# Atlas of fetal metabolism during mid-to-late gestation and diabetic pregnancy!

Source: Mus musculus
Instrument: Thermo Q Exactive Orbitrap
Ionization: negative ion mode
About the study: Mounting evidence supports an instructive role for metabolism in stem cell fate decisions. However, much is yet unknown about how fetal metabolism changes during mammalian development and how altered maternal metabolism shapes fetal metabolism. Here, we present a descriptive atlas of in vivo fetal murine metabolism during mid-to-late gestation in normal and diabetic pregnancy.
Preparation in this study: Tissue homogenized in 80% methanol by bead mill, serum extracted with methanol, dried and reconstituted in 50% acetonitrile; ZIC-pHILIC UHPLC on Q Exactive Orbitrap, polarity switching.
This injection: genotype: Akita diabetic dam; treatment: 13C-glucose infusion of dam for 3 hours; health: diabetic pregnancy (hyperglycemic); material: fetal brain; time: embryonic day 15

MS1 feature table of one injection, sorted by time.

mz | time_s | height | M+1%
132.0687 | 491 | 9.2e4 | -
329.0587 | 491 | 9.1e4 | -
154.0106 | 491 | 8.5e4 | -
132.0234 | 491 | 8.3e4 | -
529.1176 | 491 | 6.9e4 | -
243.0971 | 491 | 6.3e4 | -
287.0485 | 491 | 5.9e4 | -
397.1277 | 491 | 4.3e4 | -
269.0879 | 491 | 2.6e4 | -
152.0338 | 491 | 2.0e4 | -
273.0369 | 494 | 2.4e5 | -
174.0113 | 494 | 2.3e5 | -
159.0281 | 494 | 1.6e5 | -
162.0390 | 494 | 1.3e5 | -
354.0708 | 494 | 1.0e5 | -
183.0275 | 494 | 7.4e4 | -
318.0581 | 494 | 4.4e4 | -
191.0882 | 494 | 4.0e4 | -
162.0214 | 494 | 3.5e4 | -
248.0760 | 494 | 3.1e4 | -
206.0114 | 494 | 3.0e4 | -
220.1455 | 494 | 2.9e4 | -
268.0846 | 494 | 2.8e4 | -
208.0448 | 494 | 2.8e4 | -
349.0628 | 497 | 1.6e5 | -
558.0613 | 497 | 1.5e5 | -
274.1033 | 497 | 1.4e5 | -
220.0812 | 497 | 1.2e5 | -
182.9373 | 497 | 1.1e5 | -
192.9866 | 497 | 8.3e4 | -
341.1070 | 497 | 7.0e4 | -
191.0471 | 497 | 7.0e4 | -
307.0525 | 497 | 6.2e4 | -
260.0220 | 497 | 5.2e4 | -
308.0973 | 497 | 5.1e4 | -
130.9969 | 497 | 4.6e4 | -
144.0284 | 497 | 3.5e4 | -
129.0337 | 497 | 3.0e4 | -
366.0416 | 501 | 2.4e5 | -
224.0219 | 501 | 2.1e5 | 23
346.0291 | 501 | 1.1e5 | -
278.0505 | 501 | 1.1e5 | -
206.0653 | 501 | 1.1e5 | -
409.0411 | 501 | 1.0e5 | -
203.0658 | 501 | 9.3e4 | -
248.9824 | 501 | 7.1e4 | -
335.1080 | 501 | 4.9e4 | -
194.0109 | 501 | 4.5e4 | -
391.0306 | 501 | 3.7e4 | -
144.0047 | 501 | 3.6e4 | -
698.1321 | 501 | 3.3e4 | -
294.9921 | 501 | 3.3e4 | -
385.0607 | 501 | 3.2e4 | -
549.0976 | 501 | 3.1e4 | -
372.9691 | 501 | 2.7e4 | -
218.0293 | 501 | 2.4e4 | -
302.9947 | 504 | 2.6e5 | -
160.0234 | 504 | 1.6e5 | -
393.0927 | 504 | 1.5e5 | -
119.0240 | 504 | 1.4e5 | -
229.0816 | 504 | 1.1e5 | -
427.0513 | 504 | 1.0e5 | -
495.0395 | 504 | 5.8e4 | -
313.0026 | 504 | 5.7e4 | -
385.0495 | 504 | 5.7e4 | -
514.0292 | 504 | 5.5e4 | -
151.4946 | 504 | 5.1e4 | -
190.9882 | 504 | 4.8e4 | -
450.0636 | 504 | 4.7e4 | -
337.0399 | 504 | 4.6e4 | -
355.0502 | 504 | 4.4e4 | -
390.9794 | 504 | 4.3e4 | -
149.0326 | 504 | 4.2e4 | -
317.1087 | 504 | 2.5e4 | -
246.9602 | 504 | 2.3e4 | -
182.0111 | 504 | 2.0e4 | -
209.9920 | 507 | 1.6e5 | -
151.9907 | 507 | 1.2e5 | -
443.0440 | 507 | 1.1e5 | -
207.0495 | 507 | 1.1e5 | -
362.0300 | 507 | 7.5e4 | -
253.9962 | 507 | 7.4e4 | -
534.0619 | 507 | 7.1e4 | -
515.0525 | 507 | 6.9e4 | -
319.0417 | 507 | 5.3e4 | -
533.0634 | 507 | 5.2e4 | -
288.0044 | 507 | 5.1e4 | -
172.9563 | 507 | 3.7e4 | -
210.0119 | 507 | 3.2e4 | -
337.0538 | 507 | 3.2e4 | -
184.9510 | 507 | 3.1e4 | -
369.0657 | 507 | 2.9e4 | -
247.9831 | 507 | 2.8e4 | -
96.9708 | 507 | 2.7e4 | -
332.0375 | 507 | 2.3e4 | -
163.0336 | 507 | 2.2e4 | -
304.9906 | 507 | 2.2e4 | -
248.0399 | 507 | 2.2e4 | -
274.0401 | 507 | 2.0e4 | -
156.0649 | 507 | 1.7e4 | -
817.1068 | 510 | 2.1e5 | -
361.0161 | 510 | 1.8e5 | 21
612.0910 | 510 | 1.7e5 | 26
171.0395 | 510 | 1.7e5 | -
211.0241 | 510 | 1.7e5 | -
379.0264 | 510 | 1.5e5 | 17
253.0122 | 510 | 1.4e5 | -
161.0073 | 510 | 1.1e5 | -
189.0500 | 510 | 8.3e4 | -
628.0530 | 510 | 6.3e4 | -
282.0443 | 510 | 6.1e4 | -
839.0882 | 510 | 4.8e4 | -
122.0230 | 510 | 4.3e4 | -
305.5419 | 510 | 3.8e4 | -
94.9912 | 510 | 3.7e4 | -
306.0653 | 510 | 3.4e4 | -
353.0347 | 510 | 3.1e4 | -
339.0551 | 510 | 2.9e4 | -
158.0805 | 510 | 2.7e4 | -
171.1011 | 510 | 2.4e4 | -
134.9594 | 510 | 2.3e4 | -
182.9492 | 510 | 1.8e4 | -
286.0320 | 513 | 2.5e5 | -
168.9890 | 513 | 2.3e5 | -
562.0805 | 513 | 2.1e5 | -
637.0549 | 513 | 2.1e5 | -
253.0487 | 513 | 1.8e5 | -
166.0129 | 513 | 1.2e5 | -
465.9990 | 513 | 1.2e5 | -
73.0279 | 513 | 1.2e5 | -
120.0276 | 513 | 1.2e5 | -
182.9541 | 513 | 9.0e4 | -
400.0535 | 513 | 5.2e4 | -
212.5059 | 513 | 4.8e4 | -
171.9991 | 513 | 4.6e4 | -
117.0313 | 513 | 4.2e4 | -
616.1462 | 513 | 3.9e4 | -
91.0295 | 513 | 3.3e4 | -
182.9294 | 513 | 3.2e4 | -
78.9650 | 513 | 3.1e4 | -
184.9528 | 513 | 2.9e4 | -
448.0023 | 513 | 2.9e4 | -
131.0243 | 513 | 2.8e4 | -
189.0026 | 513 | 2.5e4 | -
503.9966 | 513 | 2.0e4 | -
178.0702 | 513 | 1.7e4 | -
185.0800 | 513 | 1.7e4 | -
243.0261 | 516 | 1.4e5 | -
373.0274 | 516 | 8.7e4 | -
202.0706 | 516 | 7.3e4 | -
514.0458 | 516 | 6.9e4 | -
146.0263 | 516 | 6.7e4 | -
290.9662 | 516 | 5.9e4 | -
464.0451 | 516 | 4.1e4 | -
117.0038 | 516 | 3.7e4 | -
182.9799 | 516 | 3.4e4 | -
317.0261 | 516 | 3.1e4 | -
447.9884 | 516 | 2.8e4 | -
91.0384 | 516 | 2.8e4 | -
248.0671 | 516 | 2.4e4 | -
140.0551 | 520 | 2.5e5 | -
219.9765 | 520 | 2.1e5 | -
115.0487 | 520 | 2.0e5 | -
193.0265 | 520 | 1.8e5 | -
140.0145 | 520 | 1.7e5 | -
398.1282 | 520 | 1.5e5 | 18
140.0329 | 520 | 1.2e5 | -
140.0215 | 520 | 1.2e5 | -
308.0609 | 520 | 1.2e5 | -
633.0826 | 520 | 9.9e4 | -
774.1015 | 520 | 8.9e4 | -
567.0379 | 520 | 8.1e4 | -
323.0759 | 520 | 7.1e4 | -
140.0010 | 520 | 7.0e4 | -
236.0761 | 520 | 6.3e4 | -
226.0375 | 520 | 6.0e4 | -
708.0566 | 520 | 5.7e4 | -
147.0080 | 520 | 4.8e4 | -
539.1462 | 520 | 3.4e4 | -
247.0640 | 520 | 3.3e4 | -
147.0757 | 520 | 3.1e4 | -
234.0605 | 520 | 2.5e4 | -
141.0071 | 523 | 1.5e5 | -
179.9956 | 523 | 1.3e5 | -
182.9874 | 523 | 9.3e4 | -
233.0765 | 523 | 8.2e4 | -
260.0874 | 523 | 7.1e4 | -
467.0884 | 523 | 5.4e4 | -
276.0822 | 523 | 5.0e4 | -
849.0757 | 523 | 3.8e4 | -
317.1445 | 523 | 3.7e4 | -
308.1528 | 523 | 3.6e4 | -
331.0354 | 523 | 3.6e4 | -
78.9495 | 523 | 3.2e4 | -
182.9457 | 523 | 3.2e4 | -
282.0263 | 523 | 2.6e4 | -
94.9689 | 523 | 2.2e4 | -
118.9969 | 523 | 2.1e4 | -
318.9761 | 523 | 2.1e4 | -
152.0337 | 523 | 2.1e4 | -
444.0159 | 523 | 1.9e4 | -
563.0658 | 526 | 2.3e5 | -
161.9920 | 526 | 2.2e5 | -
444.0297 | 526 | 2.2e5 | -
845.1033 | 526 | 1.9e5 | -
140.0532 | 526 | 1.9e5 | -
340.9957 | 526 | 1.3e5 | -
167.9955 | 526 | 1.2e5 | -
163.0231 | 526 | 1.2e5 | -
351.0977 | 526 | 1.1e5 | -
585.0491 | 526 | 1.0e5 | -
295.0797 | 526 | 8.7e4 | -
726.0668 | 526 | 7.7e4 | -
180.0026 | 526 | 7.6e4 | -
223.9926 | 526 | 6.9e4 | -
448.1109 | 526 | 6.5e4 | -
201.0501 | 526 | 6.5e4 | -
140.0189 | 526 | 6.4e4 | -
195.9677 | 526 | 5.2e4 | -
867.0836 | 526 | 4.9e4 | -
179.9901 | 526 | 4.2e4 | -
464.0034 | 526 | 3.6e4 | -
172.0234 | 526 | 3.5e4 | -
448.1679 | 526 | 3.5e4 | -
464.0940 | 526 | 2.9e4 | -
177.0389 | 526 | 2.8e4 | -
350.0478 | 526 | 2.4e4 | -
302.0631 | 529 | 2.6e5 | 18
139.9934 | 529 | 2.4e5 | -
219.0607 | 529 | 2.3e5 | -
347.0380 | 529 | 1.8e5 | 22
407.1050 | 529 | 1.6e5 | -
103.0294 | 529 | 1.0e5 | -
303.0930 | 529 | 1.0e5 | -
308.0833 | 529 | 8.9e4 | -
274.1396 | 529 | 7.1e4 | -
362.0773 | 529 | 6.4e4 | -
145.0309 | 529 | 4.7e4 | -
295.9648 | 529 | 3.7e4 | -
231.0260 | 529 | 3.4e4 | -
305.0732 | 529 | 2.9e4 | -
492.1157 | 529 | 2.8e4 | -
166.0163 | 529 | 2.5e4 | -
217.9875 | 532 | 1.7e5 | -
246.0717 | 532 | 1.1e5 | -
661.0430 | 532 | 9.9e4 | -
248.0762 | 532 | 5.6e4 | -
182.0079 | 532 | 2.9e4 | -
331.0702 | 532 | 2.5e4 | -
322.0429 | 535 | 2.3e5 | -
379.0059 | 535 | 1.7e5 | -
284.0069 | 535 | 1.7e5 | -
103.0020 | 535 | 1.5e5 | -
400.9875 | 535 | 1.4e5 | -
297.9539 | 535 | 1.2e5 | -
145.0601 | 535 | 1.1e5 | -
210.0062 | 535 | 9.3e4 | -
240.0169 | 535 | 5.4e4 | -
212.0218 | 535 | 4.0e4 | -
260.1236 | 535 | 3.5e4 | -
194.9953 | 535 | 3.3e4 | -
229.0104 | 538 | 2.4e5 | 15
203.0657 | 538 | 2.3e5 | -
133.0057 | 538 | 1.7e5 | -
259.9693 | 538 | 1.7e5 | -
364.0636 | 538 | 1.5e5 | -
399.0694 | 538 | 1.2e5 | -
400.0397 | 538 | 1.0e5 | -
263.0872 | 538 | 1.0e5 | -
291.0109 | 538 | 9.9e4 | -
319.0350 | 538 | 8.9e4 | -
287.9935 | 538 | 8.9e4 | -
342.0552 | 538 | 8.3e4 | -
476.9821 | 538 | 7.7e4 | -
503.1590 | 538 | 5.0e4 | -
415.1005 | 538 | 4.7e4 | -
264.0712 | 541 | 2.6e5 | 28
238.8929 | 541 | 2.4e5 | -
140.9156 | 541 | 2.3e5 | -
357.9457 | 541 | 2.2e5 | -
220.8822 | 541 | 2.0e5 | -
355.0085 | 541 | 2.0e5 | 23
335.0715 | 541 | 1.9e5 | -
307.0056 | 541 | 1.8e5 | -
179.0455 | 541 | 1.7e5 | -
288.9954 | 541 | 1.6e5 | -
252.9229 | 541 | 1.5e5 | -
397.0773 | 541 | 1.4e5 | -
96.9781 | 541 | 1.3e5 | -
326.9872 | 541 | 1.3e5 | -
98.9722 | 541 | 1.2e5 | -
261.0366 | 541 | 1.1e5 | -
362.0477 | 541 | 1.1e5 | -
178.9898 | 541 | 1.0e5 | -
253.9963 | 541 | 9.6e4 | -
122.9052 | 541 | 9.4e4 | -
433.9402 | 541 | 8.7e4 | -
96.9423 | 541 | 8.1e4 | -
300.9769 | 541 | 7.1e4 | -
440.0318 | 541 | 6.8e4 | -
234.9122 | 541 | 6.3e4 | -
96.9706 | 541 | 6.2e4 | -
318.9873 | 541 | 5.9e4 | -
782.1404 | 541 | 5.8e4 | -
523.9957 | 541 | 5.8e4 | -
139.0052 | 541 | 5.8e4 | -
531.9165 | 541 | 5.7e4 | -
335.0995 | 541 | 5.3e4 | -
208.0268 | 541 | 5.3e4 | -
336.9981 | 541 | 5.2e4 | -
396.0804 | 541 | 5.1e4 | -
182.9955 | 541 | 4.2e4 | -
379.9274 | 541 | 3.7e4 | -
138.9785 | 541 | 3.5e4 | -
477.9040 | 541 | 3.3e4 | -
284.0211 | 544 | 2.5e5 | -
196.9491 | 544 | 2.2e5 | -
366.1069 | 544 | 2.0e5 | -
560.1371 | 544 | 1.9e5 | -
133.9989 | 544 | 1.7e5 | -
201.0364 | 544 | 1.6e5 | -
454.9740 | 544 | 1.6e5 | -
352.8882 | 544 | 1.5e5 | -
133.0230 | 544 | 1.5e5 | -
272.9227 | 544 | 1.3e5 | -
308.0557 | 544 | 1.3e5 | -
182.9344 | 544 | 1.1e5 | -
314.8785 | 544 | 1.1e5 | -
455.9224 | 544 | 1.1e5 | -
398.9534 | 544 | 1.1e5 | -
158.9235 | 544 | 9.8e4 | -
543.0272 | 544 | 9.5e4 | -
135.9433 | 544 | 8.8e4 | -
439.0835 | 544 | 8.0e4 | -
252.0377 | 544 | 7.8e4 | -
255.9114 | 544 | 7.8e4 | -
225.0601 | 544 | 7.7e4 | -
196.8931 | 544 | 7.7e4 | -
251.0395 | 544 | 7.4e4 | -
294.9261 | 544 | 7.1e4 | -
125.0226 | 544 | 6.6e4 | -
206.0654 | 544 | 6.4e4 | -
239.0758 | 544 | 6.4e4 | -
256.9087 | 544 | 6.2e4 | -
175.9449 | 544 | 6.0e4 | -
198.9163 | 544 | 5.9e4 | -
219.0345 | 544 | 5.8e4 | -
365.0509 | 544 | 5.5e4 | -
141.0175 | 544 | 5.5e4 | -
268.9820 | 544 | 5.2e4 | -
245.0263 | 544 | 5.0e4 | -
235.0122 | 544 | 4.8e4 | -
311.1672 | 544 | 4.7e4 | -
184.9318 | 544 | 4.4e4 | -
382.9927 | 544 | 4.4e4 | -
137.9388 | 544 | 4.2e4 | -
274.0240 | 547 | 2.5e5 | -
179.0814 | 547 | 2.3e5 | -
179.0464 | 547 | 2.1e5 | -
238.9755 | 547 | 2.1e5 | -
412.8800 | 547 | 1.7e5 | -
396.9896 | 547 | 1.5e5 | -
96.9789 | 547 | 1.3e5 | -
179.0610 | 547 | 1.3e5 | -
118.0120 | 547 | 1.3e5 | -
390.8984 | 547 | 1.2e5 | -
362.9944 | 547 | 1.0e5 | -
178.9924 | 547 | 9.4e4 | -
479.0760 | 547 | 8.1e4 | -
276.9693 | 547 | 8.0e4 | -
336.8857 | 547 | 7.6e4 | -
315.9560 | 547 | 7.2e4 | -
283.0286 | 547 | 7.1e4 | -
276.0305 | 547 | 6.4e4 | -
96.9432 | 547 | 6.2e4 | -
267.0344 | 547 | 6.1e4 | -
179.0226 | 547 | 5.9e4 | -
154.9945 | 547 | 5.2e4 | -
374.9455 | 547 | 5.1e4 | -
309.9936 | 547 | 5.0e4 | -
179.0680 | 547 | 4.9e4 | -
205.0508 | 547 | 4.7e4 | -
308.0972 | 551 | 2.5e5 | -
171.9990 | 551 | 2.4e5 | -
394.0653 | 551 | 2.4e5 | -
133.0326 | 551 | 2.1e5 | -
132.9921 | 551 | 1.8e5 | -
133.0193 | 551 | 1.8e5 | -
134.0322 | 551 | 1.8e5 | -
406.0735 | 551 | 1.7e5 | 44
293.0450 | 551 | 1.7e5 | -
388.0113 | 551 | 1.7e5 | -
389.0145 | 551 | 1.6e5 | -
135.0366 | 551 | 1.2e5 | -
308.9905 | 551 | 1.2e5 | -
390.0178 | 551 | 1.1e5 | -
270.0277 | 551 | 1.0e5 | -
309.1007 | 551 | 9.8e4 | -
386.9674 | 551 | 9.6e4 | -
325.0396 | 551 | 8.7e4 | -
